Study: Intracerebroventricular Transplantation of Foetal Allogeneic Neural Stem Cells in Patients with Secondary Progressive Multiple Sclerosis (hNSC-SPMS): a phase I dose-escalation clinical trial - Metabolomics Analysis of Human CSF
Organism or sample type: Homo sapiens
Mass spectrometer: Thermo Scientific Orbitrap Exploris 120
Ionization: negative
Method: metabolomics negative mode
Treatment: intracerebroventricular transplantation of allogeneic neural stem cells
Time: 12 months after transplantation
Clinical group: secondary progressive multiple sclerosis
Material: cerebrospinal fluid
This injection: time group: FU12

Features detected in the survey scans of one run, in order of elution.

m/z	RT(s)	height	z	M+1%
724.9157	47	2.7e5	-	-
635.9045	47	2.7e5	-	-
936.9123	47	2.6e5	-	-
640.9356	47	2.5e5	-	-
707.9425	47	2.4e5	-	-
647.9435	47	2.2e5	-	-
736.8965	47	1.8e5	-	-
541.9200	47	1.7e5	-	-
715.4531	47	1.5e5	-	-
860.9949	47	1.4e5	-	-
656.9967	48	1.3e6	-	-
786.9221	48	1.0e6	1	30
639.9564	48	7.4e5	-	-
868.9250	48	7.4e5	1	26
844.9640	48	7.0e5	-	-
610.9353	48	6.7e5	-	-
586.9741	48	6.6e5	2	41
659.9522	48	6.5e5	-	-
403.0001	48	6.1e5	-	-
538.9647	48	5.9e5	-	-
627.9758	48	5.6e5	2	39
700.9540	48	4.7e5	-	-
647.9715	48	4.4e5	-	-
733.9403	48	4.0e5	1	58
779.9144	48	3.9e5	-	-
745.9199	48	3.8e5	-	-
753.9364	48	3.6e5	-	-
625.9407	48	3.1e5	-	-
702.9711	48	2.9e5	-	-
827.9224	48	2.8e5	1	67
758.9091	48	2.7e5	-	-
754.9151	48	2.3e5	-	-
775.9480	48	2.3e5	-	-
654.9616	48	2.3e5	-	-
652.4386	48	2.3e5	-	-
851.8837	48	2.2e5	-	-
655.9591	48	2.2e5	-	-
719.9245	48	2.2e5	-	-
631.9107	48	2.2e5	-	-
531.9569	48	2.2e5	-	-
912.9511	48	2.1e5	-	-
803.9583	48	2.0e5	-	-
635.9625	48	2.0e5	-	-
813.9066	48	1.9e5	-	-
682.9163	48	1.8e5	-	-
674.4513	48	1.8e5	-	-
849.9363	48	1.7e5	-	-
594.9031	48	1.7e5	-	-
839.9034	48	1.6e5	-	-
412.9925	48	1.6e5	-	-
306.9814	48	1.5e5	-	-
429.0230	48	1.5e5	-	-
725.8941	48	1.4e5	-	-
605.0041	48	1.3e5	-	-
565.9688	48	7.8e5	-	-
738.9998	48	6.5e5	-	-
673.9502	48	5.6e5	-	-
692.9381	48	5.4e5	-	-
485.0032	48	4.7e5	-	-
721.9581	48	3.3e5	-	-
755.9534	48	2.9e5	-	-
820.9154	48	2.6e5	-	-
794.9382	48	2.4e5	-	-
594.9897	48	1.9e5	-	-
909.9239	48	1.5e5	-	-
900.9309	48	1.3e5	-	-
765.9170	48	3.3e5	-	-
767.9340	48	2.8e5	-	-
688.9733	48	2.8e5	-	-
696.9318	48	2.6e5	-	-
701.0225	48	2.3e5	-	-
600.4640	48	2.1e5	-	-
715.0383	48	1.9e5	-	-
592.4486	48	1.8e5	-	-
594.9611	48	1.7e5	-	-
775.9210	48	1.6e5	-	-
552.9906	48	1.4e5	-	-
510.9801	48	1.4e5	-	-
590.9677	48	5.6e5	-	-
360.9895	48	5.5e5	-	-
508.9645	48	5.3e5	-	-
630.9597	48	3.3e5	-	-
614.9290	48	3.2e5	-	-
731.9047	48	2.7e5	-	-
619.9300	48	2.3e5	-	-
693.9183	48	1.9e5	-	-
712.9076	48	1.7e5	-	-
555.9182	48	1.7e5	-	-
678.8822	48	1.3e5	-	-
576.9519	49	3.5e5	-	-
494.9489	49	3.3e5	-	-
768.8726	49	3.1e5	-	-
672.9706	49	2.7e5	-	-
572.9179	49	2.2e5	-	-
532.9257	49	2.9e5	-	-
452.9382	49	1.8e5	-	-
600.9131	49	1.8e5	-	-
638.8901	49	1.7e5	-	-
744.8536	49	1.3e5	-	-
702.8438	49	1.1e5	-	-
434.9486	49	1.1e6	1	11
540.9129	49	5.5e5	-	-
344.9582	49	5.4e5	-	-
156.9909	49	4.8e5	-	-
450.9226	49	2.9e5	-	-
604.8667	49	2.5e5	-	-
752.8415	49	1.9e5	-	-
490.9151	49	1.7e5	-	-
566.8901	49	1.6e5	-	-
558.9024	49	1.4e5	-	-
596.8794	49	1.2e5	-	-
662.8510	49	1.1e5	-	-
100.9336	49	1.1e5	-	-
474.9411	50	5.9e5	-	-
420.9330	50	5.9e5	-	-
215.0328	50	5.4e5	-	-
262.9552	50	5.0e5	-	-
460.9255	50	3.1e5	-	-
526.8972	50	2.6e5	-	-
670.8385	50	2.4e5	-	-
340.9454	50	2.1e5	-	-
474.8838	50	2.0e5	-	-
330.9427	50	2.0e5	-	-
248.9395	50	1.9e5	-	-
173.0091	50	1.9e5	-	-
94.9806	50	1.7e5	-	-
488.9204	50	1.7e5	-	-
632.8616	50	1.5e5	-	-
370.9349	50	1.5e5	-	-
518.9101	50	1.5e5	-	-
217.0298	50	1.4e5	-	-
710.8311	50	1.3e5	-	-
776.8020	50	1.2e5	-	-
426.9355	50	1.2e5	-	-
672.8551	50	1.2e5	-	-
710.7742	50	1.1e5	-	-
104.9539	50	1.1e5	-	-
394.8963	50	1.1e5	-	-
446.9097	50	9.3e4	-	-
97.0407	50	8.9e4	-	-
476.8992	50	8.2e4	-	-
816.7952	50	7.9e4	-	-
355.9644	50	6.6e4	-	-
85.0295	50	6.4e4	-	-
352.9454	50	1.3e6	1	6
272.9581	50	9.0e5	-	-
392.9380	50	8.5e5	-	-
458.9098	50	5.8e5	-	-
338.9298	50	5.4e5	-	-
378.9223	50	3.9e5	-	-
564.8741	50	3.5e5	1	27
498.9024	50	3.4e5	-	-
173.1044	50	3.0e5	-	-
302.9477	50	2.8e5	-	-
226.9964	50	2.7e5	-	-
444.8942	50	2.5e5	-	-
628.8279	50	2.2e5	-	-
484.8866	50	2.2e5	-	-
550.8583	50	1.7e5	-	-
556.8867	50	1.7e5	-	-
734.7920	50	1.6e5	-	-
604.8093	50	1.6e5	-	-
824.7245	50	1.5e5	-	-
514.8762	50	1.5e5	-	-
436.9068	50	1.3e5	-	-
144.9754	50	1.3e5	-	-
620.8404	50	1.3e5	-	-
354.9038	50	1.2e5	-	-
580.8480	50	1.2e5	-	-
258.9424	50	1.2e5	-	-
460.8680	50	1.2e5	-	-
230.9475	50	1.1e5	-	-
590.8509	50	1.0e5	-	-
542.8712	50	1.0e5	-	-
145.0982	50	1.0e5	-	-
840.6983	50	9.9e4	-	-
145.0619	50	8.0e4	-	-
324.9143	50	7.6e4	-	-
726.8047	50	7.5e4	-	-
800.7634	50	7.3e4	-	-
364.9067	50	6.8e4	-	-
562.7985	50	6.8e4	-	-
752.7593	50	6.6e4	-	-
310.9350	50	1.2e6	-	-
376.9067	50	7.1e5	-	-
416.8992	50	5.3e5	-	-
220.9446	50	3.9e5	-	-
400.8678	50	3.9e5	-	-
482.8710	50	3.6e5	-	-
612.7964	50	3.4e5	-	-
588.8354	50	3.3e5	-	-
522.8635	50	3.0e5	-	-
368.9194	50	2.2e5	-	-
546.8248	50	2.2e5	-	-
326.9089	50	2.1e5	-	-
408.9120	50	2.1e5	-	-
694.7996	50	1.8e5	-	-
440.8604	50	1.8e5	-	-
392.8807	50	1.8e5	-	-
344.9322	50	1.6e5	-	-
